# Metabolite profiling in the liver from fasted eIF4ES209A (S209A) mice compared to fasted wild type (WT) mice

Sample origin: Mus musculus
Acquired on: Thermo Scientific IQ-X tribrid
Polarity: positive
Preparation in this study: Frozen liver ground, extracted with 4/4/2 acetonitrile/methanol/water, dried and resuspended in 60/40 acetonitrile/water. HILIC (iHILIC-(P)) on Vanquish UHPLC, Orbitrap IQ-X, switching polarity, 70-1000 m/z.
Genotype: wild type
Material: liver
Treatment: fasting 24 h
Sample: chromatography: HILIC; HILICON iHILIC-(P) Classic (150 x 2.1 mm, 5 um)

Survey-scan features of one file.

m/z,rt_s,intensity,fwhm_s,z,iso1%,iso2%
365.208,542,1.0e5,19,-,-,-
84.081,542,1.0e5,8,-,-,-
383.219,542,1.0e5,9,-,-,-
334.096,542,9.3e4,6,-,-,-
336.112,542,9.2e4,8,-,-,-
310.202,542,8.9e4,20,-,-,-
895.261,542,8.8e4,6,-,-,-
198.124,542,8.7e4,11,-,-,-
166.073,542,8.5e4,12,-,-,-
814.422,542,8.2e4,11,-,-,-
105.074,542,8.2e4,19,-,-,-
279.094,542,8.0e4,15,-,-,-
76.076,542,7.9e4,6,-,-,-
149.023,542,7.8e4,23,-,-,-
257.150,542,7.8e4,19,-,-,-
111.092,542,7.8e4,82,-,-,-
213.124,542,7.6e4,8,-,-,-
279.119,542,7.6e4,6,-,-,-
241.155,542,7.3e4,19,-,-,-
226.144,542,7.3e4,17,-,-,-
347.229,542,7.2e4,6,-,-,-
169.097,542,6.7e4,19,-,-,-
312.194,542,6.6e4,8,-,-,-
130.123,542,6.4e4,8,-,-,-
126.066,542,6.3e4,20,-,-,-
103.956,542,6.3e4,62,-,-,-
288.254,542,6.2e4,20,-,-,-
746.302,542,6.2e4,8,-,-,-
186.124,542,6.0e4,22,-,-,-
143.082,542,5.9e4,17,-,-,-
784.943,542,5.8e4,9,-,-,-
200.184,542,5.8e4,23,-,-,-
310.133,542,5.6e4,11,-,-,-
127.087,542,5.5e4,8,-,-,-
127.073,542,5.4e4,17,-,-,-
424.157,542,5.3e4,6,-,-,-
235.913,542,5.3e4,17,-,-,-
806.570,542,5.3e4,6,-,-,-
224.151,542,5.2e4,15,-,-,-
233.915,542,5.2e4,19,-,-,-
279.159,542,5.2e4,55,-,-,-
139.050,542,5.2e4,32,-,-,-
189.114,542,5.1e4,20,-,-,-
94.065,542,5.0e4,9,-,-,-
370.247,542,5.0e4,6,-,-,-
284.099,542,4.9e4,6,-,-,-
166.050,542,4.5e4,11,-,-,-
131.118,542,4.5e4,17,-,-,-
746.388,542,4.3e4,8,-,-,-
174.128,542,4.3e4,34,-,-,-
167.082,542,4.1e4,20,-,-,-
335.135,542,4.0e4,6,-,-,-
260.186,542,4.0e4,9,-,-,-
323.197,542,4.0e4,8,-,-,-
248.164,542,4.0e4,6,-,-,-
333.087,542,3.8e4,20,-,-,-
99.092,542,3.8e4,15,-,-,-
228.135,544,1.0e5,6,-,-,-
144.102,544,1.0e5,8,-,-,-
130.086,544,7.2e4,87,-,-,-
250.051,544,5.4e4,11,-,-,-
232.118,544,4.2e4,15,-,-,-
120.081,544,3.7e4,15,-,-,-
895.762,544,3.6e4,12,-,-,-
291.155,547,4.7e5,9,-,-,-
273.037,548,3.3e5,8,-,-,-
140.995,548,2.6e5,6,-,-,-
310.096,548,2.4e5,9,-,-,-
208.170,548,2.3e5,32,-,-,-
302.054,548,2.2e5,5,-,-,-
279.686,548,1.9e5,17,-,-,-
380.113,548,1.7e5,9,-,-,-
104.117,550,4.2e5,9,-,-,-
266.069,550,3.6e5,8,-,-,-
214.048,551,3.4e5,9,-,-,-
567.062,553,3.5e5,8,-,-,-
103.828,553,3.5e5,11,-,-,-
88.076,553,3.1e5,11,-,-,-
97.028,553,2.9e5,5,-,-,-
104.387,553,2.4e5,11,-,-,-
353.119,553,2.2e5,8,-,-,-
148.114,553,1.6e5,20,-,-,-
269.108,553,1.0e5,19,-,-,-
809.012,555,4.0e5,8,-,-,-
104.096,555,2.2e5,19,-,-,-
104.089,555,1.7e5,11,-,-,-
104.119,558,2.8e5,17,-,-,-
105.115,558,1.7e5,12,-,-,-
291.130,559,4.4e5,8,-,-,-
870.414,559,2.1e5,11,-,-,-
271.105,559,1.2e5,8,-,-,-
104.099,561,4.0e5,8,-,-,-
267.119,561,1.0e5,6,-,-,-
277.140,561,6.9e4,9,-,-,-
126.022,561,6.2e4,14,-,-,-
394.194,562,4.1e5,8,1,18,-
132.102,562,3.6e5,14,-,-,-
386.048,562,2.4e5,11,-,-,-
148.060,562,1.3e5,28,-,-,-
352.107,564,3.0e5,8,-,-,-
503.146,564,2.6e5,8,-,-,-
291.155,564,1.5e5,9,-,-,-
208.073,564,4.8e4,8,-,-,-
157.080,564,4.7e4,20,-,-,-
234.077,565,1.6e5,16,-,-,-
227.223,565,1.2e5,12,-,-,-
538.084,565,8.3e4,8,-,-,-
131.118,565,7.7e4,11,-,-,-
296.080,565,7.7e4,9,-,-,-
114.091,565,6.5e4,19,-,-,-
320.134,565,5.4e4,8,-,-,-
390.063,565,5.3e4,8,-,-,-
235.129,565,4.8e4,8,-,-,-
366.188,565,4.4e4,8,-,-,-
452.134,565,3.8e4,6,-,-,-
270.064,567,1.7e5,8,-,-,-
424.204,567,9.6e4,9,-,-,-
559.158,567,9.0e4,14,-,-,-
768.067,567,7.1e4,6,-,-,-
347.168,567,6.6e4,9,-,-,-
870.492,567,4.8e4,13,-,-,-
359.086,567,4.8e4,9,-,-,-
300.108,567,4.5e4,8,-,-,-
131.053,567,3.9e4,17,-,-,-
122.071,568,4.5e5,14,1,6,-
118.086,568,3.3e5,101,-,-,-
144.048,568,1.5e5,14,-,-,-
132.077,568,1.5e5,40,-,-,-
160.097,568,1.2e5,155,-,-,-
349.118,568,1.0e5,40,1,17,-
309.129,568,8.6e4,20,-,-,-
243.074,568,6.9e4,9,-,-,-
903.937,568,3.8e4,5,-,-,-
225.016,570,1.3e5,8,-,-,-
261.037,570,1.0e5,9,-,-,-
375.116,570,7.9e4,8,-,-,-
170.093,570,6.6e4,109,-,-,-
243.027,570,6.1e4,8,-,-,-
278.064,570,4.6e4,8,-,-,-
903.897,570,3.9e4,25,-,-,-
127.039,572,1.1e5,9,-,-,-
205.118,572,5.3e4,9,-,-,-
207.005,572,4.4e4,8,-,-,-
98.984,572,4.3e4,8,-,-,-
328.596,573,1.3e5,8,2,27,-
277.103,575,1.6e5,8,-,-,-
319.162,575,5.6e4,9,-,-,-
311.102,576,4.6e5,9,1,10,-
123.040,576,1.9e5,13,-,-,-
334.125,576,1.9e5,9,-,-,-
247.094,576,1.7e5,14,1,11,-
162.113,576,1.7e5,50,-,-,-
571.000,576,1.4e5,9,1,26,16
97.991,576,1.1e5,13,-,-,-
230.096,576,8.3e4,81,-,-,-
290.099,576,6.4e4,11,-,-,-
627.950,576,5.7e4,9,-,-,-
148.097,576,5.3e4,14,-,-,-
137.059,576,4.0e4,14,-,-,-
139.018,576,3.8e4,22,-,-,-
308.081,578,2.2e5,8,-,-,-
319.114,578,1.0e5,9,-,-,-
263.088,578,7.0e4,9,-,-,-
276.108,578,6.0e4,9,-,-,-
98.096,578,4.0e4,13,-,-,-
116.107,579,5.7e5,13,1,7,-
260.197,579,2.6e5,11,1,13,-
233.125,579,1.6e5,9,-,-,-
652.171,579,1.2e5,9,1,28,-
192.051,581,5.9e5,8,1,6,-
484.277,581,4.3e5,9,1,25,5
428.038,581,2.3e5,11,1,11,-
174.040,581,3.6e4,8,-,-,-
372.546,583,6.3e4,9,-,-,-
766.065,583,5.3e4,9,-,-,-
273.148,583,4.8e4,16,-,-,-
292.114,584,2.7e5,9,1,13,-
262.140,584,1.2e5,9,-,-,-
249.072,584,7.3e4,9,-,-,-
82.675,584,7.1e4,9,-,-,-
622.036,584,5.3e4,11,-,-,-
82.677,584,4.9e4,9,-,-,-
258.663,584,4.8e4,13,2,32,-
323.146,584,4.5e4,9,-,-,-
205.155,586,2.5e5,11,1,10,-
234.088,586,1.0e5,14,-,-,-
290.146,586,6.9e4,11,-,-,-
794.247,586,3.6e4,9,2,74,-
340.082,587,1.9e5,8,-,-,-
76.076,587,1.2e5,11,-,-,-
134.118,587,1.0e5,13,-,-,-
680.928,587,6.3e4,13,-,-,-
444.271,587,6.1e4,16,-,-,-
238.038,587,5.4e4,9,-,-,-
274.093,587,4.9e4,20,-,-,-
230.187,587,4.2e4,13,-,-,-
681.357,587,3.9e4,11,-,-,-
794.414,587,3.7e4,11,3,72,-
681.071,589,8.5e4,11,-,-,-
396.141,589,6.8e4,9,-,-,-
